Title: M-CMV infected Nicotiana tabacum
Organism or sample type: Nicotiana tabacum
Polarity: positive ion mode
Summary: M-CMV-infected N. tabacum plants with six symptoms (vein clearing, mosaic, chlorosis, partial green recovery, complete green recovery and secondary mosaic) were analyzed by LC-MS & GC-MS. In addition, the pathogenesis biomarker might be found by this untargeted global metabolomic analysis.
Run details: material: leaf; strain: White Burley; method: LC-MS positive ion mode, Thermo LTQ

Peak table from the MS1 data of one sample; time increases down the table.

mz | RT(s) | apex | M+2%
801.9 | 36 | 1.4e4 | -
184.9 | 37 | 7.1e4 | -
518.8 | 37 | 6.8e4 | -
520.9 | 37 | 5.7e4 | -
164.3 | 37 | 5.0e4 | -
604.7 | 37 | 4.0e4 | -
253.0 | 37 | 3.8e4 | -
686.5 | 37 | 3.7e4 | -
602.6 | 37 | 3.6e4 | -
299.0 | 37 | 3.5e4 | -
734.6 | 37 | 2.3e4 | -
388.9 | 37 | 1.9e4 | -
790.8 | 37 | 1.7e4 | -
339.1 | 37 | 1.7e4 | -
648.9 | 37 | 1.6e4 | -
738.8 | 37 | 1.5e4 | -
656.6 | 37 | 7.0e4 | -
420.8 | 37 | 6.5e4 | -
337.1 | 37 | 5.9e4 | -
490.9 | 37 | 5.6e4 | -
658.7 | 37 | 4.4e4 | -
686.1 | 37 | 2.8e4 | -
826.6 | 37 | 2.7e4 | -
772.7 | 37 | 2.6e4 | -
856.6 | 37 | 2.1e4 | -
770.5 | 37 | 1.9e4 | -
854.5 | 37 | 1.7e4 | -
409.0 | 37 | 1.7e4 | -
771.7 | 37 | 1.6e4 | -
807.7 | 37 | 1.3e4 | -
574.7 | 37 | 6.2e4 | -
742.6 | 37 | 5.6e4 | -
740.6 | 37 | 5.5e4 | -
504.7 | 37 | 4.0e4 | -
672.5 | 37 | 4.0e4 | -
588.7 | 37 | 3.8e4 | -
756.6 | 37 | 3.2e4 | -
506.8 | 37 | 2.8e4 | -
840.5 | 37 | 2.4e4 | -
908.6 | 37 | 2.4e4 | -
748.7 | 37 | 1.8e4 | -
86.9 | 37 | 1.7e4 | -
894.6 | 37 | 1.7e4 | -
926.7 | 37 | 1.7e4 | -
992.5 | 37 | 1.6e4 | -
972.6 | 37 | 1.6e4 | -
518.2 | 37 | 1.6e4 | -
896.7 | 37 | 1.5e4 | -
918.6 | 37 | 1.5e4 | -
910.5 | 37 | 1.5e4 | -
662.9 | 37 | 1.4e4 | -
632.8 | 38 | 6.3e4 | -
630.7 | 38 | 6.2e4 | -
464.8 | 38 | 4.9e4 | -
191.0 | 38 | 4.5e4 | -
442.8 | 38 | 4.5e4 | -
212.9 | 38 | 4.2e4 | -
716.6 | 38 | 4.1e4 | -
526.9 | 38 | 3.9e4 | -
800.4 | 38 | 3.9e4 | -
884.4 | 38 | 3.9e4 | -
380.9 | 38 | 3.8e4 | -
275.0 | 38 | 3.8e4 | -
718.7 | 38 | 3.7e4 | -
634.8 | 38 | 3.5e4 | -
886.5 | 38 | 3.5e4 | -
802.5 | 38 | 3.4e4 | -
962.0 | 38 | 3.0e4 | -
626.0 | 38 | 2.8e4 | -
510.8 | 38 | 2.6e4 | -
759.7 | 38 | 2.3e4 | -
586.5 | 38 | 2.3e4 | -
810.0 | 38 | 2.1e4 | -
669.7 | 38 | 2.1e4 | -
746.6 | 38 | 2.0e4 | -
780.6 | 38 | 1.9e4 | -
596.4 | 38 | 1.9e4 | -
668.8 | 38 | 1.9e4 | -
838.3 | 38 | 1.8e4 | -
754.4 | 38 | 1.8e4 | -
832.5 | 38 | 1.8e4 | -
844.6 | 38 | 1.8e4 | -
966.6 | 38 | 1.8e4 | -
851.6 | 38 | 1.6e4 | -
842.6 | 38 | 1.5e4 | -
720.8 | 38 | 1.5e4 | -
578.8 | 38 | 1.5e4 | -
932.9 | 38 | 1.5e4 | -
644.7 | 38 | 1.3e4 | -
764.7 | 38 | 1.3e4 | -
846.6 | 38 | 1.3e4 | -
376.2 | 38 | 6.8e4 | -
460.1 | 38 | 5.8e4 | -
878.6 | 38 | 4.9e4 | -
462.8 | 38 | 4.4e4 | -
317.2 | 38 | 4.3e4 | -
295.0 | 38 | 3.9e4 | -
882.4 | 38 | 3.3e4 | -
962.6 | 38 | 3.3e4 | -
798.4 | 38 | 3.2e4 | -
786.0 | 38 | 3.2e4 | -
964.0 | 38 | 3.2e4 | -
709.9 | 38 | 2.9e4 | -
752.7 | 38 | 2.8e4 | -
678.6 | 38 | 2.8e4 | -
343.0 | 38 | 2.7e4 | -
778.7 | 38 | 2.6e4 | -
964.7 | 38 | 2.5e4 | -
837.7 | 38 | 2.5e4 | -
922.7 | 38 | 2.5e4 | -
751.8 | 38 | 2.4e4 | -
594.7 | 38 | 2.2e4 | -
960.5 | 38 | 2.1e4 | -
585.8 | 38 | 2.1e4 | -
952.6 | 38 | 2.1e4 | -
264.3 | 38 | 2.0e4 | -
426.8 | 38 | 1.9e4 | -
674.8 | 38 | 1.9e4 | -
874.6 | 38 | 1.8e4 | -
937.7 | 38 | 1.6e4 | -
739.9 | 38 | 1.5e4 | -
804.6 | 38 | 1.4e4 | -
762.4 | 38 | 1.3e4 | -
951.4 | 38 | 1.3e4 | -
702.7 | 39 | 7.1e4 | -
700.6 | 39 | 6.3e4 | -
694.6 | 39 | 6.2e4 | -
292.2 | 39 | 5.5e4 | -
606.4 | 39 | 4.8e4 | -
784.5 | 39 | 4.7e4 | -
870.5 | 39 | 4.6e4 | -
692.5 | 39 | 4.6e4 | -
526.7 | 39 | 4.6e4 | -
358.9 | 39 | 4.4e4 | -
862.4 | 39 | 4.3e4 | -
622.9 | 39 | 4.1e4 | -
776.4 | 39 | 3.6e4 | -
774.4 | 39 | 3.4e4 | -
533.8 | 39 | 3.4e4 | -
690.6 | 39 | 3.3e4 | -
828.6 | 39 | 3.3e4 | -
868.3 | 39 | 3.2e4 | -
990.6 | 39 | 3.0e4 | -
704.7 | 39 | 2.9e4 | -
872.5 | 39 | 2.9e4 | -
659.9 | 39 | 2.7e4 | -
865.8 | 39 | 2.7e4 | -
790.6 | 39 | 2.6e4 | -
706.5 | 39 | 2.6e4 | -
600.3 | 39 | 2.5e4 | -
939.7 | 39 | 2.3e4 | -
512.7 | 39 | 2.3e4 | -
580.6 | 39 | 2.3e4 | -
775.7 | 39 | 2.3e4 | -
700.0 | 39 | 2.2e4 | -
987.5 | 39 | 2.2e4 | -
997.5 | 39 | 2.2e4 | -
768.8 | 39 | 2.1e4 | -
717.9 | 39 | 2.0e4 | -
612.7 | 39 | 2.0e4 | -
977.4 | 39 | 1.9e4 | -
621.7 | 39 | 1.9e4 | -
956.5 | 39 | 1.8e4 | -
428.9 | 39 | 1.6e4 | -
839.8 | 39 | 1.6e4 | -
933.9 | 39 | 1.5e4 | -
174.3 | 39 | 1.5e4 | -
907.5 | 39 | 1.5e4 | -
550.0 | 39 | 1.5e4 | -
864.6 | 39 | 1.5e4 | -
995.6 | 39 | 1.4e4 | -
946.5 | 39 | 1.4e4 | -
782.7 | 39 | 1.3e4 | -
100.0 | 39 | 6.5e4 | -
608.6 | 39 | 5.5e4 | -
189.1 | 39 | 5.0e4 | -
237.2 | 39 | 4.7e4 | -
211.0 | 39 | 4.1e4 | -
296.2 | 39 | 3.5e4 | -
223.1 | 39 | 3.5e4 | -
368.8 | 39 | 3.4e4 | -
385.1 | 39 | 2.6e4 | -
788.6 | 39 | 2.2e4 | -
596.8 | 39 | 2.2e4 | -
224.1 | 39 | 2.1e4 | -
624.9 | 39 | 2.0e4 | -
930.6 | 39 | 1.9e4 | -
598.8 | 39 | 1.8e4 | -
454.9 | 39 | 1.7e4 | -
834.1 | 39 | 1.7e4 | -
591.7 | 39 | 1.7e4 | -
938.5 | 39 | 1.7e4 | -
934.6 | 39 | 1.6e4 | -
823.6 | 39 | 1.5e4 | -
266.1 | 39 | 1.5e4 | -
613.9 | 39 | 1.5e4 | -
889.1 | 39 | 1.5e4 | -
958.9 | 39 | 1.4e4 | -
582.7 | 39 | 1.3e4 | -
263.2 | 39 | 6.7e4 | -
